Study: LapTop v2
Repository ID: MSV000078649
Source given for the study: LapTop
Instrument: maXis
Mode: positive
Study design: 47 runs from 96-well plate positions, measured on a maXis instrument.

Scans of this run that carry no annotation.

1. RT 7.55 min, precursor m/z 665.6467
* {664.0610, 31}
* {663.5500, 81}
* {663.4550, 22}
* {663.0411, 57}
* {662.5532, 100}
* {662.4563, 56}
* {662.3597, 24}
* {633.0438, 24}
* {579.4902, 23}
* {563.4753, 22}
* {542.4923, 23}
* {423.2534, 22}
* {409.3158, 29}
* {408.2999, 20}
* {353.2837, 51}
* {319.2254, 20}
* {234.2189, 22}
* {225.1958, 25}
* {211.1640, 25}
* {209.1063, 30}
* {196.1479, 20}
* {168.1185, 21}

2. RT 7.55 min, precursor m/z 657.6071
* {655.5805, 70}
* {655.5477, 72}
* {654.5813, 39}
* {589.5033, 46}
* {531.2698, 43}
* {417.2873, 51}
* {401.2807, 56}
* {383.2750, 58}
* {359.2732, 45}
* {333.2239, 69}
* {306.1952, 46}
* {305.2051, 100}
* {235.1389, 50}
* {227.1616, 82}
* {219.9920, 38}
* {213.1405, 43}
* {179.1301, 40}
* {171.1365, 42}
* {163.1358, 39}
* {157.1073, 74}
* {156.9002, 38}
* {121.0820, 36}

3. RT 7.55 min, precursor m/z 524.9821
* {523.4645, 60}
* {522.4602, 47}
* {509.4583, 47}
* {507.4923, 60}
* {487.9024, 52}
* {483.4099, 100}
* {425.2522, 52}
* {401.3102, 44}
* {395.9147, 43}
* {338.3337, 44}
* {270.1848, 49}
* {253.1797, 52}
* {252.9108, 46}
* {243.2518, 47}
* {239.1491, 50}
* {177.1524, 53}
* {171.1254, 43}
* {165.1128, 44}
* {159.1023, 63}
* {139.1052, 48}
* {123.1035, 55}
* {75.0227, 46}

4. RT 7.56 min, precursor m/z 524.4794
* {522.4902, 47}
* {521.4851, 65}
* {484.4517, 41}
* {483.4433, 100}
* {459.4060, 36}
* {432.8953, 36}
* {424.0616, 31}
* {349.1174, 32}
* {273.1562, 33}
* {253.1917, 49}
* {251.1916, 31}
* {237.2028, 32}
* {236.1931, 33}
* {227.2454, 33}
* {227.1644, 32}
* {219.0115, 30}
* {213.1855, 34}
* {208.1231, 35}
* {197.1240, 37}
* {164.1809, 33}
* {152.1411, 30}
* {142.9674, 51}

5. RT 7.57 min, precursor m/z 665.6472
* {664.0768, 30}
* {663.5778, 100}
* {663.0603, 64}
* {662.5712, 30}
* {662.4929, 33}
* {651.5825, 16}
* {603.5848, 17}
* {563.5044, 16}
* {425.4289, 16}
* {410.3357, 21}
* {409.3378, 27}
* {354.2974, 36}
* {353.3001, 41}
* {327.1578, 16}
* {325.2399, 17}
* {314.3453, 16}
* {313.3344, 22}
* {288.2106, 16}
* {240.2507, 16}
* {184.9168, 18}
* {109.1220, 18}
* {95.0108, 17}

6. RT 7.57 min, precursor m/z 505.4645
* {503.4721, 78}
* {503.4365, 100}
* {470.8994, 37}
* {449.7849, 44}
* {435.7383, 35}
* {411.8129, 42}
* {397.4171, 37}
* {393.2826, 36}
* {379.3747, 62}
* {368.6566, 32}
* {269.0144, 32}
* {263.2013, 33}
* {253.1969, 41}
* {249.1574, 44}
* {247.1485, 37}
* {224.2307, 34}
* {195.1397, 43}
* {184.9195, 32}
* {177.1657, 34}
* {162.1715, 38}
* {131.1141, 35}
* {93.1054, 32}

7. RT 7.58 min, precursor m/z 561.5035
* {559.5046, 37}
* {524.9820, 21}
* {493.4344, 20}
* {474.3926, 17}
* {429.3855, 13}
* {414.9747, 18}
* {381.4459, 15}
* {349.3542, 15}
* {324.3117, 15}
* {317.2399, 15}
* {313.3346, 16}
* {305.2371, 15}
* {305.1929, 18}
* {279.1674, 15}
* {257.9178, 14}
* {255.7920, 14}
* {249.1924, 29}
* {249.1587, 100}
* {245.2390, 13}
* {164.1630, 19}
* {135.1398, 17}
* {119.8475, 15}

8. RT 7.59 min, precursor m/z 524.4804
* {522.5159, 38}
* {522.4700, 38}
* {522.4556, 48}
* {521.4758, 100}
* {516.7348, 23}
* {508.4929, 24}
* {485.4571, 36}
* {473.9464, 24}
* {465.4691, 23}
* {463.9044, 25}
* {404.0413, 26}
* {388.2575, 24}
* {347.3959, 25}
* {269.2239, 25}
* {252.9320, 24}
* {183.1266, 25}
* {179.0989, 29}
* {174.1962, 27}
* {153.0855, 39}
* {142.9663, 37}
* {139.0958, 23}
* {99.0707, 29}

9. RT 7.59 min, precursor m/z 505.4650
* {502.9457, 49}
* {502.4533, 49}
* {485.9223, 54}
* {403.2423, 46}
* {391.8748, 64}
* {375.3151, 57}
* {373.1800, 45}
* {353.3030, 66}
* {350.3376, 45}
* {324.1869, 55}
* {304.7723, 54}
* {265.3000, 47}
* {252.1798, 49}
* {251.1768, 82}
* {249.1614, 100}
* {239.2877, 43}
* {223.1757, 56}
* {205.0087, 62}
* {195.1392, 55}
* {181.1593, 49}
* {145.1335, 44}
* {128.0875, 73}

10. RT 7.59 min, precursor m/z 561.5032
* {558.5140, 50}
* {545.3831, 52}
* {545.1835, 47}
* {524.9583, 89}
* {493.4186, 59}
* {449.3843, 41}
* {447.4514, 41}
* {372.0322, 44}
* {361.8237, 40}
* {349.3416, 87}
* {317.2156, 45}
* {313.3358, 56}
* {313.2562, 43}
* {306.2127, 42}
* {305.1976, 70}
* {273.2227, 45}
* {259.1975, 52}
* {250.1638, 61}
* {249.1561, 100}
* {229.1929, 40}
* {171.0791, 44}
* {134.0898, 55}

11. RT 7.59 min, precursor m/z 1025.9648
* {1024.0522, 47}
* {1023.8709, 83}
* {1022.8345, 44}
* {1021.8425, 34}
* {941.2061, 37}
* {687.0618, 34}
* {645.5295, 52}
* {561.4813, 70}
* {531.4514, 56}
* {505.4447, 100}
* {489.4399, 52}
* {413.3641, 52}
* {337.0880, 34}
* {309.2217, 35}
* {291.2000, 36}
* {265.2049, 39}
* {228.1945, 37}
* {226.9957, 77}
* {223.1816, 34}
* {139.1380, 32}
* {137.0861, 35}
* {109.0900, 36}

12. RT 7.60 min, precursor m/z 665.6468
* {663.5878, 100}
* {662.5877, 66}
* {565.4976, 26}
* {554.6780, 29}
* {552.5070, 25}
* {537.4476, 25}
* {474.3925, 28}
* {410.3306, 37}
* {409.3372, 37}
* {385.2814, 27}
* {379.1914, 25}
* {354.3024, 34}
* {353.2965, 42}
* {351.3003, 33}
* {261.1542, 37}
* {173.1061, 25}
* {165.1227, 27}
* {134.1243, 25}
* {124.8969, 27}
* {121.1189, 24}
* {113.0805, 25}
* {95.1011, 27}

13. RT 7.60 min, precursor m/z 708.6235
* {706.8511, 16}
* {706.6053, 46}
* {706.5135, 17}
* {705.6063, 100}
* {705.5189, 62}
* {704.6309, 26}
* {605.5251, 19}
* {593.5093, 15}
* {523.4604, 21}
* {505.4541, 16}
* {483.4627, 16}
* {463.3924, 17}
* {453.3390, 28}
* {393.3524, 15}
* {385.1292, 16}
* {368.2217, 16}
* {365.2041, 60}
* {342.2851, 16}
* {293.1953, 15}
* {249.0726, 16}
* {199.1796, 15}
* {171.1363, 14}

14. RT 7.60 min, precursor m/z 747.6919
* {745.6411, 100}
* {744.6704, 22}
* {732.6314, 14}
* {710.6017, 19}
* {709.5207, 15}
* {685.6102, 14}
* {665.6177, 14}
* {579.5079, 15}
* {561.4797, 39}
* {542.4103, 16}
* {506.4377, 24}
* {505.4451, 29}
* {493.3303, 21}
* {490.3950, 17}
* {463.3427, 15}
* {418.3083, 14}
* {417.3070, 25}
* {379.3029, 21}
* {267.1704, 49}
* {265.1658, 14}
* {227.1629, 22}
* {171.1364, 25}

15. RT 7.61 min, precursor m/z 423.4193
* {421.2806, 98}
* {360.2338, 75}
* {307.0102, 93}
* {274.1062, 76}
* {251.2260, 76}
* {219.1414, 78}
* {212.0233, 69}
* {207.1723, 86}
* {202.1767, 83}
* {201.1854, 88}
* {199.1822, 68}
* {179.2001, 78}
* {174.1649, 71}
* {173.1560, 90}
* {162.1627, 80}
* {161.1593, 68}
* {160.1130, 66}
* {149.1260, 75}
* {123.1371, 68}
* {107.1033, 100}
* {95.1022, 81}
* {94.0887, 68}

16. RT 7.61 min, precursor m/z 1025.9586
* {1023.8864, 100}
* {729.5734, 26}
* {715.5648, 27}
* {661.5698, 34}
* {624.5546, 26}
* {621.4921, 29}
* {590.5074, 37}
* {585.4119, 25}
* {535.4088, 33}
* {533.4635, 32}
* {531.9417, 27}
* {516.3762, 26}
* {505.4173, 35}
* {477.3933, 25}
* {472.2890, 27}
* {439.4320, 26}
* {307.2206, 30}
* {245.1267, 28}
* {216.1754, 25}
* {164.1822, 25}
* {139.8385, 32}
* {124.0679, 33}

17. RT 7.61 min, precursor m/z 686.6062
* {685.0643, 23}
* {684.5807, 48}
* {684.5684, 39}
* {684.5518, 100}
* {683.9491, 17}
* {683.5860, 80}
* {681.5174, 27}
* {672.5247, 17}
* {670.5783, 16}
* {504.3011, 20}
* {503.4270, 33}
* {470.8294, 16}
* {433.2798, 34}
* {410.3294, 16}
* {391.2731, 17}
* {388.3403, 18}
* {388.2815, 19}
* {371.2930, 16}
* {343.6598, 16}
* {301.1050, 16}
* {209.1111, 28}
* {167.1332, 16}

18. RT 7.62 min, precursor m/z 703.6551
* {701.5978, 100}
* {700.5919, 12}
* {700.0761, 11}
* {505.4372, 9}
* {465.4254, 12}
* {463.4241, 9}
* {450.2822, 10}
* {419.3141, 11}
* {402.2977, 11}
* {401.2953, 42}
* {389.2788, 9}
* {377.2444, 10}
* {367.3415, 13}
* {365.1913, 22}
* {334.2219, 9}
* {319.2046, 10}
* {309.3001, 9}
* {217.1638, 10}
* {183.0378, 9}
* {161.0858, 9}
* {150.1282, 9}
* {99.0618, 8}

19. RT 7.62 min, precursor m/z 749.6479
* {747.6350, 100}
* {746.6630, 20}
* {746.6151, 33}
* {745.6178, 21}
* {686.5703, 25}
* {679.5479, 19}
* {561.4637, 24}
* {532.4371, 22}
* {494.4183, 25}
* {493.3221, 46}
* {465.3311, 21}
* {401.3099, 20}
* {385.3248, 21}
* {347.2413, 24}
* {344.9439, 21}
* {309.2477, 20}
* {267.2025, 28}
* {267.1641, 24}
* {264.2278, 19}
* {214.1510, 19}
* {125.1134, 29}
* {121.1263, 23}

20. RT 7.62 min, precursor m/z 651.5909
* {650.0114, 46}
* {649.5873, 70}
* {649.5394, 100}
* {648.5458, 32}
* {590.4955, 32}
* {587.4921, 47}
* {586.5123, 79}
* {585.4940, 42}
* {537.3398, 36}
* {492.3969, 38}
* {477.4301, 67}
* {463.4098, 38}
* {455.4434, 41}
* {395.2729, 60}
* {337.2133, 46}
* {295.3051, 30}
* {278.1674, 31}
* {227.1685, 40}
* {205.1161, 64}
* {177.1183, 41}
* {175.1109, 34}
* {123.0974, 42}

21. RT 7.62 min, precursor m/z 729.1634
* {727.6204, 100}
* {727.5618, 73}
* {725.6268, 32}
* {725.5958, 42}
* {672.5438, 28}
* {670.5457, 29}
* {665.6293, 26}
* {664.5372, 30}
* {659.5754, 25}
* {589.4979, 33}
* {561.9495, 26}
* {489.4366, 26}
* {483.4484, 33}
* {472.3581, 26}
* {453.3245, 29}
* {388.3133, 47}
* {387.3051, 82}
* {306.2146, 37}
* {266.0053, 25}
* {240.2846, 27}
* {227.1607, 34}
* {197.1499, 27}

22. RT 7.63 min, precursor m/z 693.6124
* {691.6273, 48}
* {691.5713, 100}
* {690.6851, 13}
* {690.6051, 25}
* {665.0645, 19}
* {664.5680, 32}
* {664.5566, 25}
* {506.4514, 28}
* {505.4461, 90}
* {504.4366, 17}
* {437.2993, 46}
* {435.2824, 20}
* {415.3009, 13}
* {401.3061, 15}
* {353.3036, 13}
* {227.1702, 29}
* {227.0035, 16}
* {211.1339, 30}
* {209.1180, 18}
* {171.1386, 18}
* {125.1222, 25}
* {111.1411, 12}

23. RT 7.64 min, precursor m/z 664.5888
* {663.0697, 30}
* {662.5851, 61}
* {661.5931, 100}
* {660.5988, 34}
* {621.5773, 17}
* {590.4691, 16}
* {553.4868, 18}
* {527.4102, 17}
* {503.4574, 18}
* {490.4720, 15}
* {479.4234, 15}
* {398.3988, 15}
* {384.4598, 16}
* {365.2066, 23}
* {353.2909, 16}
* {333.2304, 16}
* {309.2510, 16}
* {224.1372, 15}
* {221.1167, 15}
* {158.1316, 16}
* {144.1080, 15}
* {141.1041, 16}

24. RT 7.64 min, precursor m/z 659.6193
* {657.5970, 100}
* {655.5546, 69}
* {591.4360, 51}
* {575.9993, 54}
* {507.4488, 51}
* {504.4519, 58}
* {406.2926, 90}
* {379.2914, 53}
* {375.2665, 80}
* {353.2759, 53}
* {331.2441, 51}
* {314.2685, 52}
* {234.1670, 56}
* {213.2163, 50}
* {185.1512, 51}
* {173.1633, 51}
* {169.1527, 54}
* {148.1466, 86}
* {147.1417, 52}
* {137.1193, 55}
* {133.1318, 52}
* {123.0640, 51}

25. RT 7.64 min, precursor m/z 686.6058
* {685.0913, 45}
* {684.5905, 79}
* {683.6147, 100}
* {677.0258, 22}
* {670.5374, 22}
* {625.5798, 21}
* {533.4725, 28}
* {413.3012, 20}
* {412.4607, 21}
* {409.3393, 24}
* {386.3034, 22}
* {365.9525, 22}
* {363.3137, 22}
* {361.2971, 22}
* {351.2666, 21}
* {318.2434, 21}
* {265.2364, 20}
* {249.1521, 22}
* {247.2442, 22}
* {227.1739, 22}
* {173.0937, 21}
* {114.1535, 22}

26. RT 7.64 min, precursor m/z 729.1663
* {727.6318, 100}
* {725.6198, 54}
* {725.3646, 37}
* {670.5762, 41}
* {670.5413, 48}
* {666.6910, 37}
* {666.6243, 40}
* {665.5741, 41}
* {665.0472, 46}
* {664.5691, 54}
* {664.5353, 42}
* {573.6107, 50}
* {539.3934, 35}
* {501.3734, 37}
* {483.4697, 53}
* {401.3052, 48}
* {387.3236, 45}
* {318.3250, 39}
* {171.1447, 60}
* {158.9955, 54}
* {155.1376, 52}
* {154.2003, 34}

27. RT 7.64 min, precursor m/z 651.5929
* {649.5518, 100}
* {648.6067, 37}
* {648.5762, 19}
* {589.4789, 19}
* {585.5233, 23}
* {385.3103, 16}
* {366.2074, 20}
* {337.1625, 21}
* {317.2292, 17}
* {292.2405, 17}
* {241.1572, 18}
* {223.1338, 26}
* {214.0854, 18}
* {211.1402, 16}
* {188.8632, 19}
* {187.1808, 17}
* {187.1100, 18}
* {165.1180, 19}
* {159.1059, 17}
* {131.1101, 29}
* {125.1213, 41}
* {107.1097, 18}

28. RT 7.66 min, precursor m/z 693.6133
* {693.6047, 100}
* {691.6413, 9}
* {690.6159, 3}
* {507.4632, 3}
* {506.4622, 9}
* {505.4584, 23}
* {484.4788, 3}
* {483.4743, 4}
* {439.3186, 2}
* {438.3119, 3}
* {437.3089, 16}
* {415.3159, 2}
* {399.2955, 2}
* {249.1656, 3}
* {227.1760, 8}
* {211.1392, 11}
* {171.1370, 9}
* {135.1173, 2}
* {126.1272, 3}
* {125.1256, 7}
* {107.1084, 2}
* {97.1190, 3}

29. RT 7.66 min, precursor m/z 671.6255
* {669.6667, 14}
* {669.5903, 15}
* {668.6512, 12}
* {654.6063, 17}
* {653.5936, 15}
* {642.5585, 20}
* {484.4781, 22}
* {483.4711, 33}
* {417.3134, 18}
* {415.3214, 20}
* {398.3155, 15}
* {397.3038, 36}
* {313.3473, 14}
* {245.1931, 17}
* {228.1801, 22}
* {227.1781, 100}
* {171.1401, 45}
* {153.1230, 12}
* {143.1319, 14}
* {135.1085, 12}
* {126.1211, 12}
* {125.1238, 16}

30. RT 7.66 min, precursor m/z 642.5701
* {642.5620, 100}
* {640.5820, 2}
* {639.5967, 5}
* {587.5332, 2}
* {584.5081, 3}
* {485.2909, 2}
* {478.4256, 3}
* {477.4276, 2}
* {472.3621, 2}
* {385.2653, 2}
* {380.3734, 2}
* {376.3042, 2}
* {349.3478, 2}
* {318.2471, 2}
* {317.2415, 5}
* {313.3630, 2}
* {313.3287, 2}
* {277.2781, 2}
* {261.1983, 3}
* {256.1876, 3}
* {254.1926, 2}
* {232.1831, 2}
